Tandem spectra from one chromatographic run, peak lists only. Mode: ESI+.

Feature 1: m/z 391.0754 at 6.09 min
120.973 39%, 135.020 46%, 139.006 40%, 149.021 76%, 160.920 43%, 165.986 40%, 203.063 46%, 216.939 40%, 255.073 43%, 266.956 40%, 278.073 41%, 289.959 46%, 308.989 52%, 329.110 51%, 339.000 41%, 340.005 44%, 347.265 41%, 349.003 71%, 357.972 40%, 360.003 100%, 369.015 48%, 391.074 98%

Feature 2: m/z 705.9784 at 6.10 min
174.067 13%, 183.958 11%, 199.126 14%, 211.151 13%, 258.127 14%, 265.125 13%, 310.884 13%, 329.981 10%, 346.127 10%, 361.236 13%, 422.200 11%, 435.229 11%, 448.853 11%, 495.181 16%, 563.513 11%, 564.865 11%, 596.937 18%, 615.972 11%, 644.011 100%, 645.015 15%, 646.017 12%, 705.974 23%

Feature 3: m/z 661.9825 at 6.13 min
150.058 16%, 177.118 20%, 184.953 21%, 218.096 16%, 220.128 18%, 221.077 15%, 293.167 16%, 313.793 19%, 346.965 17%, 349.126 15%, 357.434 18%, 470.700 22%, 517.867 18%, 565.121 17%, 569.900 20%, 587.334 18%, 597.263 15%, 617.149 17%, 618.158 40%, 640.985 23%, 650.318 17%, 659.988 100%

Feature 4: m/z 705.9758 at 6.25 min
134.110 13%, 145.015 15%, 146.956 13%, 177.115 11%, 198.071 12%, 221.136 14%, 345.946 12%, 368.982 11%, 391.177 15%, 406.948 12%, 445.196 18%, 559.415 12%, 561.620 16%, 563.730 11%, 564.184 11%, 602.000 11%, 622.038 14%, 644.008 100%, 645.007 35%, 653.417 12%, 666.187 11%, 705.975 19%

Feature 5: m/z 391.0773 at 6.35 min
136.979 26%, 149.029 37%, 204.959 34%, 248.107 27%, 253.087 27%, 255.974 34%, 264.938 27%, 287.960 26%, 312.036 26%, 326.836 29%, 329.663 31%, 339.005 34%, 340.001 30%, 348.966 31%, 349.006 28%, 349.922 28%, 349.999 26%, 358.006 46%, 360.011 100%, 373.299 27%, 373.953 37%, 376.065 28%

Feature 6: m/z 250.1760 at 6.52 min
117.072 12%, 142.957 11%, 145.042 10%, 145.085 9%, 147.117 13%, 157.096 10%, 158.926 9%, 166.942 10%, 167.918 11%, 180.896 10%, 186.950 10%, 194.111 8%, 201.063 14%, 210.039 15%, 222.966 13%, 230.983 9%, 231.128 14%, 231.168 11%, 233.096 9%, 240.143 13%, 247.029 11%, 250.176 100%

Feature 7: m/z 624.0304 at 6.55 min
540.005 10%, 558.014 5%, 622.030 100%

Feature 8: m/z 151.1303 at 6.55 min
106.065 4%, 120.081 6%, 122.103 5%, 128.018 4%, 134.096 34%, 135.104 100%, 136.107 16%, 139.010 5%, 151.130 17%

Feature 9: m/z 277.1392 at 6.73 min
91.053 12%, 114.926 9%, 135.961 10%, 147.076 10%, 161.090 13%, 162.924 14%, 163.147 13%, 168.930 10%, 200.967 12%, 201.043 12%, 210.949 10%, 217.080 11%, 219.990 11%, 225.957 14%, 230.956 10%, 234.207 11%, 234.972 10%, 236.071 9%, 238.054 11%, 275.121 10%, 275.156 9%, 277.139 100%

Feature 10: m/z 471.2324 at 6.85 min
125.995 11%, 150.983 10%, 158.010 11%, 174.876 10%, 175.994 9%, 184.945 10%, 189.007 11%, 239.090 10%, 240.079 11%, 263.960 10%, 284.898 13%, 296.979 9%, 299.012 12%, 345.232 13%, 347.269 9%, 347.981 13%, 365.656 13%, 407.904 12%, 409.739 10%, 428.146 11%, 431.410 12%, 471.232 100%

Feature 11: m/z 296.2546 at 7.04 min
131.006 12%, 140.050 9%, 143.102 8%, 156.979 10%, 158.925 8%, 160.121 8%, 168.031 8%, 170.995 8%, 178.902 8%, 197.106 12%, 207.173 8%, 212.948 8%, 221.225 9%, 225.054 8%, 228.035 9%, 232.929 9%, 233.102 8%, 250.942 8%, 257.121 8%, 257.242 9%, 262.224 8%, 296.254 100%

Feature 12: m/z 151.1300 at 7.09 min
98.960 4%, 107.074 7%, 120.080 6%, 134.096 29%, 135.104 100%, 136.108 17%, 151.131 17%

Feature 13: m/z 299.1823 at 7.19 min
112.991 7%, 145.094 7%, 165.974 7%, 174.974 9%, 177.163 7%, 186.086 8%, 203.932 7%, 214.178 7%, 227.113 8%, 232.896 8%, 238.964 8%, 247.232 8%, 253.110 7%, 257.244 20%, 258.249 8%, 266.073 8%, 267.054 10%, 275.808 7%, 276.251 7%, 277.112 7%, 281.880 8%, 299.181 100%

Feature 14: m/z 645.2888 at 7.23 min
176.991 34%, 180.108 31%, 241.113 38%, 253.099 61%, 279.995 28%, 284.120 36%, 293.092 28%, 295.106 63%, 297.121 58%, 409.156 68%, 463.207 44%, 472.875 32%, 507.193 34%, 531.433 36%, 558.197 30%, 581.241 100%, 582.248 54%, 606.908 34%, 608.851 29%, 613.262 63%, 614.267 42%, 636.160 45%

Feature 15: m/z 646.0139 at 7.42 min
581.240 11%, 613.267 5%, 644.009 100%

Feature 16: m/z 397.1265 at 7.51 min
133.006 11%, 161.092 10%, 192.025 11%, 192.921 11%, 198.072 13%, 204.086 100%, 205.088 13%, 227.203 10%, 229.009 13%, 244.092 11%, 245.933 13%, 247.931 12%, 297.230 10%, 301.949 12%, 326.034 12%, 344.009 11%, 345.229 10%, 349.007 12%, 352.128 11%, 356.994 13%, 359.140 11%, 363.923 11%

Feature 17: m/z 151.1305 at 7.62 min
120.082 13%, 134.097 37%, 135.104 100%, 136.107 19%, 151.129 16%

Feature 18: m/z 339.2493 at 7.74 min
109.065 3%, 115.033 3%, 132.928 3%, 173.010 2%, 179.004 3%, 203.103 3%, 215.099 3%, 233.102 3%, 241.119 3%, 249.956 3%, 250.952 3%, 252.936 2%, 285.971 3%, 293.014 3%, 297.188 2%, 319.103 3%, 319.199 3%, 321.019 3%, 337.177 3%, 337.239 3%, 337.271 7%, 339.250 100%

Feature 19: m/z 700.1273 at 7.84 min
541.445 14%, 583.329 14%, 595.111 15%, 595.143 15%, 602.069 14%, 615.167 18%, 616.168 19%, 629.155 15%, 636.136 15%, 638.491 15%, 642.139 18%, 646.124 15%, 647.134 13%, 654.112 26%, 660.142 22%, 672.140 100%, 673.131 42%, 674.133 18%, 675.168 16%, 690.139 65%, 691.146 59%, 700.125 87%

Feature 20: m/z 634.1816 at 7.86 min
285.181 10%, 322.268 10%, 373.223 13%, 431.075 11%, 495.558 13%, 496.046 11%, 525.426 12%, 527.522 11%, 545.513 12%, 553.070 12%, 557.161 18%, 560.711 12%, 572.149 11%, 594.868 13%, 614.522 13%, 615.177 18%, 616.177 100%, 617.180 42%, 618.193 11%, 625.169 11%, 630.855 13%, 632.168 17%

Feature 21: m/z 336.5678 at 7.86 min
141.085 48%, 153.123 84%, 172.111 52%, 184.872 52%, 206.927 69%, 211.099 50%, 217.949 74%, 219.214 100%, 220.267 45%, 225.009 55%, 229.106 73%, 250.064 64%, 258.883 95%, 259.928 55%, 262.153 54%, 269.126 45%, 277.188 61%, 280.932 46%, 293.123 96%, 320.196 66%, 330.929 79%, 332.223 60%

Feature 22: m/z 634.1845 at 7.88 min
116.992 15%, 321.818 16%, 388.160 15%, 413.057 20%, 438.966 16%, 445.902 16%, 445.982 15%, 461.018 19%, 464.306 19%, 472.927 15%, 507.570 17%, 509.936 16%, 511.064 18%, 557.163 53%, 610.650 15%, 614.182 17%, 616.176 100%, 617.176 62%, 618.188 24%, 628.150 15%, 632.197 15%, 634.176 40%

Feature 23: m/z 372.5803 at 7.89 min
168.005 72%, 204.148 62%, 212.965 64%, 264.977 60%, 281.095 62%, 284.918 60%, 288.984 65%, 297.017 66%, 299.058 68%, 308.045 87%, 311.934 81%, 323.064 65%, 325.082 67%, 329.959 62%, 335.999 60%, 336.075 78%, 345.084 62%, 346.080 100%, 347.028 66%, 348.338 87%, 349.008 68%, 357.084 69%

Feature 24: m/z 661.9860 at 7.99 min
157.124 7%, 243.986 7%, 324.229 7%, 397.064 8%, 437.187 10%, 545.327 8%, 554.161 8%, 556.877 10%, 557.159 7%, 558.162 30%, 559.169 27%, 560.175 9%, 603.200 11%, 616.175 22%, 617.177 100%, 618.182 78%, 619.178 36%, 634.795 8%, 641.517 9%, 659.982 11%, 660.183 8%, 661.982 9%

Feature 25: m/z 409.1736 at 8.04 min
98.095 9%, 169.968 20%, 179.963 25%, 181.961 9%, 194.006 20%, 212.015 46%, 213.017 14%, 214.014 17%, 222.013 13%, 224.009 9%, 236.053 30%, 238.049 10%, 247.058 9%, 254.063 25%, 255.064 17%, 256.059 25%, 257.067 11%, 290.020 9%, 297.240 9%, 343.995 9%, 375.086 10%, 409.173 100%

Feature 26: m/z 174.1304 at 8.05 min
89.940 3%, 92.904 2%, 118.070 13%, 119.074 2%, 127.016 2%, 128.000 3%, 132.003 9%, 132.082 6%, 133.004 4%, 133.965 2%, 135.004 2%, 148.977 2%, 149.057 3%, 150.011 2%, 151.017 3%, 153.017 3%, 155.032 3%, 156.150 3%, 162.038 3%, 171.988 3%, 172.132 4%, 174.131 100%

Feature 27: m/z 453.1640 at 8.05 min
106.904 11%, 140.141 24%, 172.116 13%, 174.126 10%, 204.026 10%, 212.016 16%, 215.061 9%, 239.164 9%, 246.995 9%, 247.994 11%, 280.026 22%, 281.043 13%, 282.026 35%, 298.037 32%, 300.032 37%, 323.223 9%, 340.148 12%, 411.178 10%, 418.328 9%, 421.460 9%, 430.121 10%, 453.165 100%

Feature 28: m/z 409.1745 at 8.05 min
122.934 8%, 153.959 7%, 169.969 19%, 171.968 8%, 179.964 14%, 181.966 20%, 194.003 20%, 195.999 10%, 212.016 40%, 213.019 11%, 214.016 26%, 222.012 7%, 224.009 9%, 236.052 30%, 238.050 10%, 254.062 59%, 255.072 11%, 256.061 27%, 323.223 11%, 360.254 12%, 377.255 7%, 409.176 100%

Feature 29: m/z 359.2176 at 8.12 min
185.975 11%, 196.947 12%, 204.939 11%, 214.930 10%, 219.070 10%, 220.959 12%, 234.054 11%, 234.923 10%, 251.974 14%, 256.981 15%, 262.943 10%, 297.061 10%, 299.147 9%, 312.100 11%, 319.968 10%, 320.089 13%, 339.744 13%, 342.214 10%, 346.078 10%, 349.092 12%, 357.200 32%, 359.220 100%

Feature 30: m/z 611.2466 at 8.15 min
175.074 24%, 211.093 33%, 252.993 21%, 277.095 25%, 294.973 20%, 414.985 21%, 415.155 22%, 415.946 23%, 449.431 25%, 450.199 20%, 466.298 25%, 476.178 51%, 477.185 21%, 478.709 25%, 496.138 36%, 503.118 20%, 530.176 23%, 542.992 22%, 555.167 100%, 556.171 39%, 557.173 29%, 609.667 27%

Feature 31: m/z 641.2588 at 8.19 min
128.036 31%, 145.015 33%, 160.038 34%, 180.083 33%, 249.101 33%, 277.098 32%, 287.143 37%, 297.135 51%, 309.123 100%, 329.204 33%, 338.103 39%, 350.946 34%, 353.153 35%, 401.133 48%, 486.201 33%, 494.314 41%, 550.900 37%, 579.417 36%, 610.237 31%, 611.269 40%, 612.091 36%, 641.256 52%

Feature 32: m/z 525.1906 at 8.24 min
96.085 8%, 139.135 79%, 140.143 29%, 141.142 6%, 156.135 6%, 160.115 6%, 161.115 6%, 171.125 7%, 172.115 6%, 177.110 6%, 212.153 6%, 244.073 7%, 274.090 100%, 275.095 27%, 277.095 6%, 292.100 6%, 313.222 7%, 428.175 7%, 453.999 7%, 460.463 6%, 476.339 8%, 522.588 6%

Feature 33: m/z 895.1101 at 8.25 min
110.103 5%, 139.135 43%, 140.139 7%, 172.121 4%, 176.102 4%, 274.090 100%, 275.093 22%, 292.117 5%, 449.127 5%, 504.003 4%, 563.679 6%, 643.998 7%, 686.678 5%, 769.434 5%, 819.789 4%, 829.155 5%

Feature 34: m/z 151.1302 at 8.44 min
106.062 5%, 120.081 7%, 122.097 4%, 134.096 26%, 135.104 100%, 136.108 19%, 151.130 24%

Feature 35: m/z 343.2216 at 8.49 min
105.031 14%, 116.051 10%, 150.898 13%, 163.071 12%, 175.918 11%, 203.140 11%, 247.111 16%, 256.063 13%, 258.886 10%, 259.065 11%, 267.200 11%, 271.942 15%, 283.151 10%, 285.177 20%, 286.153 10%, 297.113 10%, 319.136 11%, 322.948 16%, 326.304 12%, 331.207 10%, 341.216 30%, 343.224 100%

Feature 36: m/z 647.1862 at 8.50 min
191.087 11%, 236.123 10%, 279.173 13%, 372.159 10%, 414.134 10%, 416.198 19%, 448.216 14%, 521.215 20%, 563.826 11%, 569.102 10%, 581.241 43%, 582.238 18%, 609.077 11%, 613.256 13%, 615.292 14%, 616.250 11%, 631.156 18%, 632.152 18%, 634.164 10%, 644.010 100%, 645.019 34%, 647.194 18%

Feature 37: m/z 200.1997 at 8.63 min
101.946 7%, 113.008 10%, 123.115 7%, 128.952 8%, 133.039 10%, 142.976 10%, 145.063 7%, 156.085 9%, 159.075 19%, 160.948 8%, 165.086 11%, 173.118 9%, 176.986 9%, 177.088 16%, 184.958 8%, 185.099 8%, 186.042 9%, 186.089 14%, 188.125 7%, 194.994 7%, 197.012 8%, 200.200 100%

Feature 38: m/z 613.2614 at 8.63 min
155.102 8%, 272.027 9%, 361.929 7%, 384.039 9%, 390.945 8%, 406.150 8%, 412.156 7%, 414.944 8%, 430.167 7%, 462.122 7%, 492.215 7%, 498.149 9%, 499.154 7%, 518.869 9%, 531.929 7%, 555.174 13%, 556.170 11%, 557.163 100%, 558.167 24%, 563.214 7%, 582.236 10%, 610.876 7%

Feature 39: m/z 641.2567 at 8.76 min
196.067 30%, 259.155 21%, 307.888 23%, 329.148 24%, 331.197 23%, 332.197 34%, 337.101 25%, 344.167 48%, 345.181 25%, 362.967 25%, 385.897 21%, 386.184 100%, 401.104 30%, 404.189 27%, 430.179 24%, 531.190 22%, 570.356 24%, 602.743 23%, 609.603 22%, 611.235 25%, 623.257 23%, 641.258 34%

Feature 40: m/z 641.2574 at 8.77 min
164.035 33%, 172.116 39%, 225.102 29%, 237.066 32%, 337.090 29%, 344.183 52%, 366.125 33%, 371.150 46%, 378.095 30%, 386.180 57%, 387.199 42%, 403.183 40%, 412.171 40%, 428.175 36%, 430.179 32%, 431.187 64%, 471.258 33%, 478.762 40%, 578.944 35%, 581.465 29%, 603.002 32%, 641.254 100%

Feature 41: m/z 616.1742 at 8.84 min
210.885 4%, 243.151 4%, 282.910 5%, 301.171 5%, 344.238 4%, 413.982 7%, 453.194 4%, 474.564 4%, 495.917 6%, 498.149 6%, 522.451 4%, 536.321 4%, 555.171 12%, 556.171 5%, 556.910 5%, 557.161 78%, 558.163 21%, 559.161 6%, 584.026 4%, 610.247 4%, 614.182 7%, 616.173 100%

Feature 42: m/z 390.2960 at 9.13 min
116.966 61%, 142.916 45%, 145.018 50%, 150.021 53%, 254.051 100%, 258.950 46%, 260.971 48%, 265.945 50%, 270.077 48%, 307.912 53%, 339.010 72%, 345.676 70%, 348.018 50%, 349.003 54%, 356.020 51%, 360.001 53%, 360.053 51%, 360.189 49%, 369.158 49%, 371.145 45%, 373.952 52%, 374.851 58%

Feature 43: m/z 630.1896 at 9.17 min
173.078 9%, 237.054 7%, 255.026 10%, 293.045 7%, 331.168 7%, 365.135 7%, 419.171 8%, 462.220 9%, 499.159 11%, 500.150 7%, 522.811 8%, 548.129 9%, 557.164 26%, 557.252 8%, 558.170 8%, 559.169 8%, 571.179 31%, 572.175 19%, 573.187 11%, 576.079 10%, 623.797 8%, 630.188 100%

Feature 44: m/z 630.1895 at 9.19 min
133.089 7%, 216.966 8%, 289.942 7%, 303.237 9%, 343.231 14%, 344.220 8%, 407.832 10%, 481.094 8%, 499.167 14%, 503.949 7%, 508.867 7%, 525.139 7%, 556.170 12%, 557.159 29%, 558.160 11%, 571.176 54%, 572.193 13%, 586.009 7%, 591.180 7%, 591.490 8%, 628.201 15%, 630.189 100%

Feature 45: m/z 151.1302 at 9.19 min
120.080 7%, 134.096 36%, 135.104 100%, 136.106 14%, 151.131 27%

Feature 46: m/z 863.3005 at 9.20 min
242.284 49%, 243.286 22%, 335.167 5%, 465.014 5%, 528.084 4%, 622.026 100%, 622.172 5%, 623.031 16%, 624.033 6%, 631.185 5%, 650.825 4%, 693.790 6%, 782.044 4%, 824.028 4%, 861.026 4%

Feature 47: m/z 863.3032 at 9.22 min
242.282 56%, 243.290 16%, 418.487 5%, 448.153 5%, 539.994 7%, 622.027 100%, 622.118 4%, 623.036 27%, 624.408 4%, 625.020 5%, 629.092 6%, 804.826 5%, 841.713 5%

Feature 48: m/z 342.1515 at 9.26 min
105.031 14%, 137.994 7%, 149.108 9%, 163.074 32%, 164.078 8%, 167.894 8%, 172.103 7%, 186.928 7%, 197.892 8%, 202.862 6%, 212.866 9%, 217.162 8%, 218.899 6%, 262.956 7%, 264.206 7%, 283.178 7%, 284.109 16%, 286.181 11%, 301.140 8%, 302.942 9%, 339.928 7%, 342.151 100%

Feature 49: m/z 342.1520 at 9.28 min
105.033 37%, 106.033 7%, 107.031 7%, 116.055 6%, 118.049 6%, 133.098 8%, 156.135 9%, 163.075 100%, 163.117 9%, 164.075 10%, 169.029 15%, 172.113 15%, 178.916 7%, 224.141 6%, 256.793 6%, 263.960 10%, 284.112 17%, 286.183 7%, 286.284 8%, 309.052 8%, 340.225 7%, 342.149 85%

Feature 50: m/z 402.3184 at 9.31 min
95.083 12%, 115.967 12%, 122.105 13%, 226.951 12%, 239.231 13%, 310.277 11%, 310.965 11%, 313.274 100%, 314.275 28%, 318.386 12%, 332.947 11%, 336.984 12%, 337.196 12%, 343.220 19%, 357.996 11%, 359.963 12%, 378.001 19%, 378.998 17%, 384.312 23%, 384.436 12%, 400.076 12%, 402.320 30%

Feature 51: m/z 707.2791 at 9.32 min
95.087 6%, 243.101 6%, 247.123 7%, 343.223 6%, 344.242 8%, 364.282 16%, 365.082 8%, 365.135 100%, 366.138 42%, 367.139 8%, 454.427 7%, 504.052 8%, 521.810 8%, 551.320 8%, 568.703 7%, 574.589 7%, 602.059 8%, 620.813 7%, 644.017 9%, 645.023 12%, 669.839 6%, 682.825 6%

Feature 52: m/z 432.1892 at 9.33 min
155.067 15%, 187.062 9%, 209.140 9%, 255.156 11%, 285.096 13%, 301.124 12%, 317.200 10%, 329.158 13%, 330.157 11%, 343.129 9%, 357.147 14%, 360.136 9%, 365.128 9%, 373.173 15%, 374.159 9%, 386.183 12%, 389.171 18%, 402.132 14%, 404.196 9%, 414.176 16%, 415.179 11%, 432.189 100%

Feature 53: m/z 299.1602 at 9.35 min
121.028 9%, 121.098 8%, 134.999 8%, 140.988 10%, 155.104 10%, 181.164 11%, 183.060 11%, 195.119 8%, 206.100 8%, 212.109 10%, 224.126 10%, 230.092 8%, 239.222 9%, 242.288 8%, 243.141 10%, 258.279 19%, 261.116 8%, 283.208 8%, 283.278 9%, 291.082 9%, 293.130 8%, 299.162 100%

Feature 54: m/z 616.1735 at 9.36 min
179.137 14%, 254.140 17%, 311.200 17%, 316.170 17%, 338.275 15%, 341.250 19%, 343.219 15%, 455.008 16%, 489.265 18%, 498.146 44%, 514.295 16%, 555.155 25%, 557.161 80%, 558.166 47%, 558.455 22%, 596.325 16%, 598.845 16%, 603.192 16%, 613.357 14%, 614.176 28%, 614.393 19%, 616.178 100%

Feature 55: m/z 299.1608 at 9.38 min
109.098 10%, 154.134 10%, 158.201 8%, 166.089 13%, 171.118 9%, 177.092 7%, 183.114 8%, 186.969 7%, 189.013 10%, 189.092 9%, 203.966 11%, 223.918 9%, 238.223 8%, 239.139 9%, 239.241 17%, 245.107 9%, 245.184 8%, 245.222 9%, 257.987 10%, 275.256 10%, 283.201 8%, 299.161 100%

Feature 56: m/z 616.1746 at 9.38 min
125.016 14%, 129.045 18%, 234.100 15%, 270.984 14%, 344.223 14%, 360.938 16%, 364.995 14%, 393.235 15%, 427.755 14%, 448.183 16%, 498.142 21%, 499.143 19%, 555.169 25%, 557.170 98%, 558.162 43%, 558.667 19%, 560.159 15%, 591.291 15%, 595.630 17%, 599.162 14%, 604.395 15%, 616.171 100%

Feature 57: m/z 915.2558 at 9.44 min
294.239 100%, 295.244 30%, 644.005 17%, 645.012 6%

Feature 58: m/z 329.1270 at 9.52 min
111.946 13%, 162.980 13%, 171.029 10%, 171.115 8%, 185.045 10%, 205.025 11%, 214.927 11%, 221.910 11%, 239.912 10%, 245.069 13%, 257.070 14%, 262.920 10%, 273.189 13%, 275.108 10%, 282.284 11%, 286.315 10%, 308.174 13%, 310.306 11%, 327.189 9%, 327.229 27%, 327.340 9%, 329.128 100%

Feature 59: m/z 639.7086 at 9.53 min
168.106 59%, 257.811 65%, 276.159 57%, 284.224 48%, 291.240 50%, 299.196 50%, 300.143 74%, 325.208 53%, 337.112 50%, 338.100 55%, 348.052 59%, 365.129 86%, 376.877 50%, 391.268 60%, 399.754 60%, 429.952 52%, 450.917 59%, 557.901 50%, 590.155 59%, 614.640 51%, 617.204 48%, 639.701 100%

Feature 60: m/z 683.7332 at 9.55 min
121.067 12%, 144.077 13%, 219.124 11%, 243.147 10%, 287.839 13%, 323.864 12%, 341.205 18%, 343.225 13%, 351.868 13%, 365.134 100%, 366.140 33%, 413.191 12%, 462.263 12%, 496.250 10%, 496.290 12%, 548.325 11%, 639.739 14%, 644.006 13%, 654.324 10%, 654.683 12%, 680.716 11%, 683.736 25%

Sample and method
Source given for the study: mixed oral bacterial isolates
MS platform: maXis
Sample: material: biofilm extract
Study: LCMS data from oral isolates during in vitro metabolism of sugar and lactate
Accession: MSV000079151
